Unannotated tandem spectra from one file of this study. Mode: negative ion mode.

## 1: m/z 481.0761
mz,intensity
145.028,53
153.020,37
167.056,29
173.023,100
180.056,29
186.036,40
195.051,45
199.039,27
221.065,49
223.040,49
236.057,46
237.047,47
248.052,28
251.042,66
277.061,50
280.062,29
293.052,30
295.033,38
303.092,34
307.072,69
321.040,32
323.027,30

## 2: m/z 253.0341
mz,intensity
105.036,100
105.070,9
107.013,79
121.032,24
147.902,7
149.037,9
149.084,9
151.010,30

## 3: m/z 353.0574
mz,intensity
145.035,6
165.021,6
167.048,16
183.045,6
193.033,6
195.063,20
210.044,15
211.046,13
220.064,7
229.849,6
237.055,14
239.040,12
265.050,7
266.063,5
269.068,100
282.070,6
295.031,15
297.058,57
321.055,8
325.062,14
337.038,10
338.056,27

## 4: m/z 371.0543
mz,intensity
101.039,7
113.042,3
129.037,4
141.037,7
145.032,100
169.031,10
173.028,42
195.046,3
197.033,2
241.071,4
243.088,2
253.072,3
269.069,25
271.081,10
282.071,11
283.086,3
284.064,3
297.063,35
310.069,4
311.078,2
313.057,2
325.059,11

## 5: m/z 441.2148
mz,intensity
107.018,7
145.030,7
152.061,3
153.017,6
169.031,5
170.989,100
172.994,6
173.030,6
174.069,5
182.031,4
194.039,8
197.024,8
235.042,7
237.063,4
263.037,12
265.104,3
269.216,6
280.871,13
287.234,78
287.288,4
342.810,7
367.188,20

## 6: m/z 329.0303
mz,intensity
105.035,60
113.040,44
117.034,37
129.036,96
131.015,55
141.034,39
143.050,35
145.029,67
154.041,49
157.031,84
169.032,71
171.014,60
173.028,85
187.042,36
197.026,44
199.008,39
201.027,46
214.031,81
215.040,100
225.023,40
241.019,92
243.035,61

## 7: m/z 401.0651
mz,intensity
101.038,5
113.043,7
125.042,4
141.036,26
145.031,100
158.040,4
159.049,32
169.033,52
173.028,54
187.042,9
195.049,7
197.028,18
269.065,3
271.083,11
281.059,3
282.076,10
297.068,8
299.079,3
310.072,7
325.058,4
326.070,5
327.072,3

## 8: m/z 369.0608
mz,intensity
101.043,5
111.010,4
111.056,2
113.025,2
121.031,10
123.014,4
125.026,4
137.029,52
139.008,14
141.023,17
145.028,100
145.104,2
149.031,5
151.007,8
151.063,2
165.025,23
165.129,2
167.000,5
167.042,17
168.010,2
173.018,49
183.035,49

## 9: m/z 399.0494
mz,intensity
101.045,6
141.041,12
145.031,100
169.031,19
173.026,76
173.090,6
225.029,16
225.079,17
242.075,7
271.076,15
283.083,6
297.074,20

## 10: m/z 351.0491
mz,intensity
137.025,35
145.031,100
167.052,28
173.026,18
179.051,52
191.048,16
193.068,20
194.039,14
195.049,65
206.036,50
209.063,14
211.047,15
218.046,18
219.048,51
223.043,57
232.055,16
234.038,53
237.054,13
263.043,35
279.038,12
291.033,16
307.026,12

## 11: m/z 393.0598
mz,intensity
101.042,20
109.999,61
133.027,45
145.034,100
173.029,95
179.059,32
183.018,54
190.041,27
192.057,25
197.063,21
225.057,40
237.068,56
253.055,33

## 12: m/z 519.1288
mz,intensity
209.065,5
258.080,6
269.067,15
283.082,5
285.055,19
285.071,4
286.070,6
295.086,3
297.052,33
297.077,11
299.076,15
300.084,50
311.065,16
313.058,72
325.065,9
327.070,18
328.089,8
339.072,8
341.055,14
342.061,100
356.078,18
357.084,46

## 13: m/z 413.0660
mz,intensity
113.041,6
125.041,6
141.037,30
145.032,100
153.037,4
169.032,90
173.028,82
197.028,44
253.072,6
265.074,5
267.086,4
268.059,7
282.075,11
295.083,13
297.064,10
310.070,15
323.079,8
339.074,5
355.070,12
365.055,8
367.071,17
395.066,5

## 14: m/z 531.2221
mz,intensity
117.037,17
119.052,11
121.056,3
135.047,5
145.032,100
153.092,5
161.069,3
163.042,11
173.021,5
205.055,4
235.056,1

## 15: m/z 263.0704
mz,intensity
101.042,68
129.036,65
217.060,48
217.073,58
233.063,47
260.039,47
260.055,100

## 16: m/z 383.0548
mz,intensity
113.039,8
125.040,8
141.034,35
145.031,100
145.079,2
153.041,4
168.995,5
169.033,88
169.108,2
173.029,64
176.003,2
197.030,31
198.034,2
253.216,2
268.066,3
281.061,2
282.087,4
297.069,2
311.071,3
327.213,2
355.062,2
365.056,4

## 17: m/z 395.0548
mz,intensity
102.937,9
113.044,8
125.042,7
141.039,38
145.032,59
169.033,100
173.028,33
193.029,12
195.053,20
197.014,8
197.030,20
225.068,6
266.085,12
268.070,10
295.095,35
300.995,10
310.067,21
323.086,6
324.100,23
339.073,5
367.081,20

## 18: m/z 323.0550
mz,intensity
101.044,2
113.039,27
119.051,30
125.035,2
141.037,70
143.054,12
145.039,34
153.038,2
155.053,2
166.045,3
167.052,16
169.034,55
171.046,23
183.015,100
191.048,2
193.042,2
194.042,3
195.053,14
197.027,53
208.058,12
209.065,5
211.045,2

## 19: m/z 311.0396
mz,intensity
105.033,11
107.014,73
107.050,4
109.030,42
111.010,35
121.029,16
123.011,7
123.045,9
124.016,20
135.016,35
135.046,8
136.987,49
137.028,27
149.028,17
150.032,4
151.042,4
152.009,6
153.022,100
165.024,12
179.005,6
181.012,4
311.043,16

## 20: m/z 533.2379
mz,intensity
117.035,12
119.051,10
145.031,100
153.094,3
163.042,8

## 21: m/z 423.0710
mz,intensity
145.033,18
167.052,19
179.054,37
191.057,24
195.051,93
203.061,45
207.046,54
210.032,49
218.042,98
223.042,36
231.054,40
235.048,20
245.068,27
247.047,100
251.040,40
259.043,19
261.062,45
273.064,20
275.042,34
289.059,97
303.045,12
317.062,43

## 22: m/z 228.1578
mz,intensity
228.141,100

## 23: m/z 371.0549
mz,intensity
145.032,6
173.023,2
187.058,4
188.068,22
204.064,2
215.055,21
216.061,59
228.061,5
243.051,18
244.057,53
256.059,30
269.066,2
271.046,100
283.047,2
284.056,44
287.068,2
297.057,2
299.041,7
300.049,33
312.050,5
328.047,7
356.040,7

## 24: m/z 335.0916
mz,intensity
101.042,49
129.039,67
134.040,21
145.032,37
183.018,20
194.054,16
195.049,29
197.061,15
208.055,21
232.063,42
248.075,16
249.053,20
250.065,19
260.053,46
261.059,78
262.108,35
273.065,16
274.071,14
275.079,21
277.059,100
277.105,16
292.819,34

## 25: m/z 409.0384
mz,intensity
125.043,3
145.035,3
153.036,5
169.033,2
201.075,100
228.064,1
229.072,25
230.080,1
244.055,12
244.244,1
245.071,8
245.113,1
257.073,11
273.062,32
274.067,2
285.141,1
301.059,68
329.058,6
329.114,1

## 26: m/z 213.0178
mz,intensity
101.039,100

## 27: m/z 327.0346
mz,intensity
107.014,79
109.031,11
111.010,38
113.026,5
121.030,10
123.011,10
124.017,27
135.011,17
136.990,40
137.025,37
139.005,16
141.021,18
149.027,6
151.005,5
152.013,13
153.021,100
165.023,34
167.035,6
179.001,17
181.018,37
209.013,10
229.853,6

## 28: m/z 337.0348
mz,intensity
101.040,9
127.058,11
145.032,16
155.052,13
167.053,22
169.033,16
179.054,23
182.040,23
183.017,9
183.048,93
193.033,9
194.040,13
195.049,100
197.064,67
208.057,15
209.065,28
210.036,59
211.044,87
223.046,23
225.061,47
239.039,15
253.056,14

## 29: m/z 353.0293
mz,intensity
100.033,3
101.040,84
113.041,19
125.037,5
129.036,60
141.036,39
145.032,6
157.032,65
167.053,4
169.033,43
183.048,7
185.026,13
194.042,3
195.048,12
197.022,11
197.066,3
209.064,3
210.030,11
211.043,6
213.023,100
229.852,6
292.820,5

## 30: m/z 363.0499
mz,intensity
125.040,14
139.052,14
145.032,9
153.037,100
155.050,17
167.053,25
179.055,13
181.031,26
183.050,35
191.054,10
193.063,9
195.046,37
207.050,18
209.027,42
219.052,17
223.047,13
231.050,9
235.043,9
237.034,18
248.059,8
249.057,12
251.040,9
